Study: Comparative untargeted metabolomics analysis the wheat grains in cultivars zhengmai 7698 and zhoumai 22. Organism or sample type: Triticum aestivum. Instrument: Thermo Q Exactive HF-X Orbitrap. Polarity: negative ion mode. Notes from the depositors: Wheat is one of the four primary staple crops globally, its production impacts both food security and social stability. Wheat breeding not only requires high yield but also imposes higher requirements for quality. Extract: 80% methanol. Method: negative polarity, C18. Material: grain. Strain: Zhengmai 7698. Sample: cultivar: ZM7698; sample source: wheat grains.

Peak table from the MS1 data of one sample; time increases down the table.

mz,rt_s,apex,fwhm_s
334.091,432,1.3e6,4
325.239,432,1.2e6,8
335.221,433,2.7e6,4
295.228,433,1.6e6,6
282.981,433,1.5e6,5
449.214,433,3.1e6,5
517.201,433,1.9e6,4
585.189,433,1.3e6,5
178.948,433,1.1e6,142
183.138,433,1.0e6,4
287.223,434,1.7e6,5
185.078,434,1.3e6,4
277.145,435,2.2e6,5
205.159,435,1.1e6,4
343.260,436,3.2e6,4
365.270,437,4.4e6,4
596.321,438,2.4e6,5
580.326,438,1.9e6,7
293.212,439,1.4e6,6
239.067,439,1.2e6,4
247.170,439,2.7e6,4
289.181,440,1.1e6,9
271.192,441,2.8e6,5
487.307,441,2.6e6,24
311.184,442,6.3e6,4
379.172,442,2.2e6,4
293.173,442,1.7e6,4
356.244,442,1.5e6,7
447.159,442,1.2e6,5
241.181,442,1.1e6,5
360.276,442,1.1e6,10
433.257,442,1.0e6,5
347.259,443,1.1e6,4
215.165,443,2.0e6,4
387.287,443,1.5e6,4
283.153,443,1.2e6,5
341.270,446,1.1e6,5
315.254,447,4.1e6,5
383.242,447,1.1e6,5
503.302,447,1.4e6,7
